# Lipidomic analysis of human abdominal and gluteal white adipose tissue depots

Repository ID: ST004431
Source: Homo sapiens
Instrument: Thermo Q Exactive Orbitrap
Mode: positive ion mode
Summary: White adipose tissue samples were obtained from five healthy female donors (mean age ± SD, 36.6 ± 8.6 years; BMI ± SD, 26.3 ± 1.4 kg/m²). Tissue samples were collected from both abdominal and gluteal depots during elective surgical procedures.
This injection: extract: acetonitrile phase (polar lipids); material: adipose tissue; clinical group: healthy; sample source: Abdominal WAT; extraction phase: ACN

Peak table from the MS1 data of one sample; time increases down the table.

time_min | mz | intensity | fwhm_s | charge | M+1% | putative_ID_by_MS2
0.85 | 713.423 | 4.6e6 | 13 | 1 | 35 |
0.85 | 430.244 | 2.7e6 | 13 | - | - | C21H36NO8+
0.85 | 357.215 | 2.2e6 | 13 | 2 | 43 |
0.85 | 306.207 | 7.8e5 | 11 | - | - | C18H28NO3+
0.89 | 393.252 | 3.0e6 | 13 | 1 | 19 |
0.89 | 262.219 | 1.9e6 | 8 | - | - |
0.89 | 273.168 | 7.8e5 | 16 | - | - |
0.89 | 309.228 | 7.0e5 | 16 | - | - | C15H33O6+
0.98 | 262.238 | 4.1e7 | 11 | 1 | 15 |
0.98 | 290.250 | 3.2e6 | 11 | 1 | 15 |
0.98 | 419.776 | 2.4e6 | 21 | 2 | 48 |
0.98 | 261.110 | 1.3e6 | 8 | - | - |
0.98 | 882.570 | 1.1e6 | 19 | 1 | 49 |
0.98 | 289.254 | 8.1e5 | 11 | - | - |
0.98 | 500.380 | 8.0e5 | 11 | - | - |
0.98 | 996.602 | 6.6e5 | 21 | 1 | 57 |
1.03 | 260.259 | 8.4e6 | 8 | - | - | C15H34NO2+
1.03 | 441.789 | 6.5e6 | 21 | 2 | 51 |
1.03 | 498.805 | 3.9e6 | 24 | 2 | 56 |
1.03 | 469.256 | 2.7e6 | 8 | - | - |
1.03 | 514.313 | 1.3e6 | 13 | - | - |
1.03 | 453.260 | 1.1e6 | 11 | - | - |
1.03 | 434.781 | 1.0e6 | 21 | 2 | 41 |
1.03 | 362.759 | 8.1e5 | 24 | 2 | 54 |
1.03 | 342.301 | 8.1e5 | 13 | - | - | C20H40NO3+
1.03 | 267.196 | 6.7e5 | 16 | - | - | C16H27O3+
1.03 | 463.802 | 6.5e5 | 19 | 2 | 52 |
1.07 | 329.005 | 2.4e6 | 11 | - | - |
1.07 | 322.238 | 2.4e6 | 11 | 1 | 20 |
1.07 | 327.008 | 2.4e6 | 11 | - | - |
1.07 | 384.773 | 2.3e6 | 27 | 2 | 53 |
1.07 | 425.776 | 1.2e6 | 16 | 2 | 61 |
1.07 | 318.192 | 1.0e6 | 13 | - | - |
1.07 | 453.347 | 6.5e5 | 16 | - | - |
1.12 | 274.274 | 6.7e8 | 11 | 1 | 18 |
1.12 | 460.270 | 7.5e7 | 8 | 1 | 29 |
1.12 | 415.212 | 6.7e7 | 11 | 1 | 26 |
1.12 | 432.239 | 4.7e7 | 11 | 1 | 26 |
1.12 | 454.292 | 3.1e7 | 11 | 1 | 29 | C23H40N3O6+
1.12 | 318.301 | 2.0e7 | 8 | - | - |
1.12 | 459.248 | 1.2e7 | 8 | 1 | 24 |
1.12 | 381.203 | 8.4e6 | 8 | 1 | 14 |
1.12 | 475.222 | 7.0e6 | 8 | 1 | 28 |
1.12 | 325.140 | 5.8e6 | 8 | 1 | 18 |
1.12 | 437.194 | 5.5e6 | 11 | 1 | 30 |
1.12 | 453.168 | 5.0e6 | 11 | - | - |
1.12 | 486.267 | 4.4e6 | 8 | 1 | 28 |
1.12 | 446.255 | 4.1e6 | 8 | 1 | 20 | C25H36NO6+
1.12 | 437.266 | 3.8e6 | 8 | 1 | 24 |
1.12 | 649.386 | 2.3e6 | 8 | - | - |
1.12 | 644.453 | 2.2e6 | 8 | - | - |
1.12 | 281.139 | 2.1e6 | 16 | - | - | C15H21O5+
1.12 | 317.285 | 1.8e6 | 11 | - | - |
1.12 | 441.208 | 1.5e6 | 8 | - | - |
1.12 | 485.270 | 1.4e6 | 8 | - | - |
1.12 | 319.285 | 1.4e6 | 11 | - | - |
1.12 | 286.144 | 9.2e5 | 11 | - | - |
1.12 | 307.129 | 8.8e5 | 8 | - | - |
1.12 | 259.170 | 8.0e5 | 11 | - | - |
1.16 | 482.323 | 8.3e6 | 11 | 1 | 27 |
1.16 | 567.365 | 2.1e6 | 11 | - | - |
1.16 | 458.235 | 1.4e6 | 8 | - | - |
1.16 | 728.517 | 1.2e6 | 16 | 1 | 46 |
1.16 | 850.543 | 9.6e5 | 19 | 1 | 54 |
1.16 | 772.543 | 9.0e5 | 16 | 1 | 30 |
1.16 | 468.307 | 7.3e5 | 11 | - | - |
1.21 | 684.491 | 1.8e6 | 16 | 1 | 34 |
1.21 | 312.160 | 1.4e6 | 8 | - | - |
1.21 | 269.212 | 7.3e5 | 30 | 1 | 25 |
1.25 | 425.317 | 5.5e7 | 11 | 1 | 29 | C27H41N2O2+
1.25 | 272.259 | 6.6e6 | 13 | 1 | 15 | C16H34NO2+
1.25 | 640.464 | 2.0e6 | 13 | 1 | 36 |
1.25 | 596.438 | 1.9e6 | 16 | 1 | 33 |
1.25 | 387.194 | 1.2e6 | 8 | - | - |
1.25 | 254.248 | 6.5e5 | 13 | - | - | C16H32NO+
1.30 | 290.269 | 5.9e7 | 13 | 1 | 17 | C16H36NO3+
1.30 | 552.412 | 2.1e6 | 16 | 1 | 31 |
1.30 | 288.254 | 8.7e5 | 13 | - | - |
1.30 | 432.252 | 8.3e5 | 19 | - | - |
1.34 | 508.386 | 1.6e6 | 16 | 1 | 32 |
1.34 | 464.359 | 1.2e6 | 32 | 1 | 26 |
1.39 | 304.300 | 1.6e6 | 13 | 1 | 23 | C21H38N [M]+
1.39 | 420.333 | 8.1e5 | 24 | 1 | 25 |
1.39 | 327.079 | 6.6e5 | 11 | 1 | 20 |
1.48 | 320.208 | 1.0e6 | 11 | - | - |
1.52 | 294.207 | 1.3e7 | 11 | 1 | 19 | C17H28NO3+
1.52 | 322.238 | 8.9e6 | 11 | 1 | 20 |
1.52 | 277.181 | 1.5e6 | 11 | - | - |
1.52 | 365.137 | 1.2e6 | 11 | - | - |
1.52 | 388.213 | 8.6e5 | 8 | - | - |
1.66 | 358.202 | 1.3e7 | 8 | 1 | 23 | C21H28NO4+
1.66 | 313.144 | 1.2e7 | 8 | 1 | 20 |
1.66 | 335.126 | 1.1e7 | 8 | 1 | 20 |
1.66 | 351.100 | 6.5e6 | 8 | 1 | 21 |
1.66 | 346.332 | 1.8e6 | 13 | 1 | 22 |
1.70 | 302.306 | 3.0e7 | 11 | 1 | 20 |
1.70 | 288.254 | 2.7e6 | 11 | - | - | Lauryl diethanolamide, C16H33NO3 [M+H]+
1.70 | 256.301 | 7.8e5 | 11 | - | - |
1.74 | 672.387 | 1.3e6 | 8 | - | - |
1.83 | 258.280 | 3.2e6 | 11 | 1 | 17 |
1.83 | 608.392 | 7.6e5 | 11 | - | - |
1.88 | 301.142 | 1.7e7 | 11 | 1 | 17 |
1.88 | 279.160 | 9.1e6 | 11 | 1 | 17 | C16H23O4+
1.88 | 324.218 | 3.6e6 | 11 | 1 | 18 | C18H30NO4+
1.88 | 267.173 | 3.1e6 | 11 | - | - | C12H28O4P+
1.88 | 317.116 | 2.1e6 | 11 | 1 | 18 |
1.92 | 318.301 | 3.7e6 | 11 | 1 | 19 |
1.92 | 399.252 | 1.9e6 | 8 | 1 | 18 | C18H40O7P+
1.92 | 300.290 | 7.8e5 | 16 | 1 | 18 |
2.19 | 288.254 | 6.5e5 | 11 | - | - | C16H34NO3+
2.23 | 778.450 | 9.4e5 | 11 | 1 | 44 |
2.23 | 678.480 | 9.2e5 | 11 | 1 | 39 |
2.27 | 634.454 | 1.7e6 | 11 | 1 | 35 | Nonoxynol-9, C33H60O10 [M+NH4]+
2.32 | 590.428 | 2.1e6 | 13 | 1 | 34 |
2.36 | 425.216 | 1.4e6 | 11 | - | - |
2.36 | 544.341 | 1.2e6 | 21 | 1 | 34 | LPC 20:4, C28H50NO7P [M+H]+
2.36 | 403.234 | 1.1e6 | 11 | - | - |
2.36 | 448.292 | 7.8e5 | 11 | - | - |
2.41 | 546.402 | 2.3e6 | 11 | 1 | 33 | C29H56NO8+
2.41 | 258.243 | 1.9e6 | 11 | 1 | 16 | C15H32NO2+
2.45 | 502.375 | 2.7e6 | 13 | 1 | 32 |
2.50 | 520.341 | 2.7e6 | 13 | 1 | 27 | LPC 18:2, C26H50NO7P [M+H]+
2.50 | 502.294 | 9.4e5 | 13 | 1 | 28 |
2.50 | 368.280 | 8.5e5 | 13 | 1 | 25 |
2.50 | 688.522 | 8.4e5 | 13 | 1 | 38 | C34H74NO12+
2.54 | 458.349 | 2.4e6 | 11 | 1 | 27 |
2.58 | 398.234 | 3.4e6 | 11 | - | - |
2.58 | 414.322 | 1.7e6 | 13 | 1 | 26 |
2.58 | 644.496 | 1.3e6 | 11 | 1 | 33 | C32H70NO11+
2.63 | 330.337 | 7.0e6 | 11 | 1 | 22 | C20H44NO2+
2.63 | 600.470 | 1.7e6 | 11 | 1 | 33 |
2.63 | 284.332 | 8.1e5 | 134 | - | - |
2.67 | 370.296 | 1.0e6 | 11 | 1 | 24 | C21H40NO4+
2.67 | 343.204 | 8.8e5 | 8 | - | - | C18H32O4P+
2.67 | 396.312 | 7.5e5 | 11 | 1 | 25 |
2.67 | 410.291 | 7.4e5 | 13 | 1 | 27 |
2.72 | 556.443 | 1.9e6 | 13 | 1 | 34 |
2.72 | 398.327 | 1.6e6 | 13 | 1 | 28 |
2.76 | 512.417 | 2.0e6 | 13 | 1 | 29 | C26H58NO8+
2.81 | 746.460 | 7.0e6 | 11 | 1 | 45 |
2.81 | 751.416 | 4.8e6 | 11 | 1 | 43 |
2.81 | 774.491 | 2.1e6 | 13 | 1 | 46 |
2.81 | 356.353 | 1.3e6 | 11 | 1 | 24 |
2.81 | 644.496 | 1.1e6 | 11 | - | - |
2.81 | 448.416 | 7.8e5 | 8 | - | - | C29H54NO2+
2.85 | 468.391 | 2.6e6 | 11 | 1 | 28 |
2.85 | 767.388 | 1.4e6 | 11 | 1 | 45 |
2.85 | 286.311 | 7.8e5 | 11 | - | - |
2.94 | 424.364 | 4.2e6 | 11 | 1 | 26 | C22H50NO6+
2.94 | 251.047 | 7.0e5 | 13 | - | - |
2.94 | 746.564 | 6.9e5 | 16 | 1 | 37 |
2.98 | 730.465 | 2.0e7 | 8 | 1 | 46 | C40H64N3O9+
2.98 | 735.420 | 9.4e6 | 11 | 1 | 44 |
2.98 | 758.496 | 5.2e6 | 8 | 1 | 46 |
2.98 | 751.393 | 5.1e6 | 11 | 1 | 44 |
2.98 | 402.359 | 1.1e6 | 11 | 1 | 28 |
3.03 | 702.538 | 1.1e6 | 16 | 1 | 39 | C35H76NO12+
3.03 | 380.338 | 9.1e5 | 13 | - | - |
3.12 | 658.512 | 1.5e6 | 16 | 1 | 38 | C33H72NO11+
3.16 | 530.349 | 2.8e7 | 11 | 1 | 34 |
3.16 | 502.317 | 2.3e7 | 11 | 1 | 31 | C29H44NO6+
3.16 | 485.291 | 1.3e7 | 11 | 1 | 32 | C29H41O6+
3.16 | 507.273 | 4.3e6 | 11 | 1 | 30 |
3.16 | 556.345 | 3.6e6 | 11 | 1 | 33 |
3.16 | 523.247 | 3.2e6 | 11 | 1 | 34 |
3.16 | 614.485 | 2.1e6 | 16 | 1 | 33 |
3.16 | 516.333 | 1.7e6 | 8 | - | - | C30H46NO6+
3.16 | 528.314 | 1.7e6 | 11 | - | - |
3.16 | 337.201 | 7.3e5 | 8 | - | - | C19H29O5+
3.26 | 496.341 | 9.8e6 | 14 | 1 | 26 | LPC 16:0, C24H50NO7P [M+H]+
3.26 | 570.459 | 2.6e6 | 16 | 1 | 34 | C29H64NO9+
3.26 | 463.132 | 1.4e6 | 11 | 1 | 34 |
3.26 | 380.338 | 1.3e6 | 11 | 1 | 23 |
3.26 | 508.190 | 7.5e5 | 8 | - | - |
3.26 | 480.158 | 7.1e5 | 11 | - | - |
3.30 | 383.205 | 5.2e6 | 150 | - | - |
3.30 | 336.327 | 1.6e6 | 11 | - | - | C22H42NO+
3.30 | 376.319 | 1.5e6 | 11 | - | - |
3.30 | 399.395 | 8.1e5 | 11 | - | - |
3.35 | 529.400 | 3.2e7 | 11 | 1 | 28 | C32H53N2O4+
3.35 | 526.432 | 3.2e6 | 16 | 1 | 29 |
3.35 | 528.394 | 2.1e6 | 11 | - | - |
3.35 | 551.382 | 1.3e6 | 11 | 1 | 26 |
3.39 | 717.409 | 1.0e7 | 11 | 1 | 45 |
3.39 | 352.321 | 8.0e6 | 11 | 1 | 22 |
3.39 | 482.406 | 4.6e6 | 16 | 1 | 26 |
3.39 | 733.382 | 4.0e6 | 8 | 1 | 49 |
3.39 | 374.303 | 2.7e6 | 13 | - | - |
3.39 | 522.356 | 2.4e6 | 11 | 1 | 29 | LPC 18:1, C26H52NO7P [M+H]+
3.39 | 397.379 | 1.8e6 | 11 | - | - |
3.39 | 376.270 | 1.5e6 | 13 | - | - | C19H38NO6+
3.39 | 319.285 | 8.7e5 | 8 | - | - |
3.39 | 336.311 | 7.4e5 | 11 | - | - |
3.44 | 712.455 | 4.3e7 | 11 | 1 | 42 |
3.44 | 259.169 | 5.0e6 | 11 | - | - |
3.44 | 740.484 | 4.4e6 | 11 | 1 | 50 |
3.44 | 755.496 | 1.2e6 | 8 | - | - |
3.44 | 362.226 | 1.0e6 | 232 | - | - |
3.44 | 787.411 | 9.2e5 | 11 | 1 | 50 |
3.44 | 742.554 | 7.0e5 | 11 | - | - |
